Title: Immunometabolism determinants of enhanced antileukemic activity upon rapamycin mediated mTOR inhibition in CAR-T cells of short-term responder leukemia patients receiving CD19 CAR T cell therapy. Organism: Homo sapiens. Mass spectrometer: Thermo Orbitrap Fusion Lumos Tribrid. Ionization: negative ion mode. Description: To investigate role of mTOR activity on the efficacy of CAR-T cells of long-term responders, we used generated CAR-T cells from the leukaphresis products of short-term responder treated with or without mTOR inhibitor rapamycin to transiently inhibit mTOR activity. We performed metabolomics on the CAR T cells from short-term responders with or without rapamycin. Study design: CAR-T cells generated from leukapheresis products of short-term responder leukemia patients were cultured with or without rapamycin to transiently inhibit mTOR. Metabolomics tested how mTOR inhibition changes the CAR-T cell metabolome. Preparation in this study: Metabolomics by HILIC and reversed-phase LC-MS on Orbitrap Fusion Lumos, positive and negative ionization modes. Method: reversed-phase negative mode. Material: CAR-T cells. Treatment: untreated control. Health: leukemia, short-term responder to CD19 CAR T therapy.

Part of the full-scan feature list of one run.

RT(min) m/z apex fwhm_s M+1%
1.39 363.7763 1.1e5 16 -
1.39 455.6677 9.7e4 6 -
1.39 399.7058 9.1e4 8 -
1.39 294.8468 8.5e4 9 -
1.39 361.7317 8.2e4 11 -
1.39 395.7116 8.1e4 11 -
1.39 226.0856 8.1e4 8 -
1.39 336.7919 7.9e4 9 -
1.39 199.7907 7.2e4 6 -
1.40 254.8539 2.0e5 15 -
1.40 200.9652 1.7e5 21 -
1.40 316.8545 1.7e5 11 -
1.40 305.8173 1.6e5 24 -
1.40 397.7085 1.4e5 10 -
1.40 126.9053 1.4e5 4 -
1.40 279.7937 1.4e5 14 -
1.40 178.8793 1.3e5 15 -
1.40 343.7910 1.3e5 19 -
1.40 186.9654 8.0e4 19 -
1.40 119.9473 7.7e4 4 -
1.40 190.8626 7.6e4 21 -
1.41 174.8875 4.5e5 19 -
1.41 152.0028 2.0e5 7 -
1.41 176.8846 1.8e5 17 -
1.41 338.8364 1.3e5 11 -
1.41 399.7532 1.1e5 14 -
1.41 281.7907 1.1e5 14 -
1.41 401.7501 9.3e4 14 -
1.42 587.1353 2.1e5 6 20
1.42 365.7732 7.5e4 15 -
1.42 421.7352 7.2e4 9 -
1.43 413.6513 1.2e5 5 -
1.43 441.6826 1.0e5 6 -
1.43 411.6545 1.0e5 6 -
1.43 194.8746 8.8e4 15 -
1.43 415.6483 7.0e4 5 -
1.44 243.7907 1.3e5 19 -
1.45 222.9159 9.9e4 15 -
1.45 665.0703 8.0e4 8 -
1.45 128.8816 7.3e4 9 -
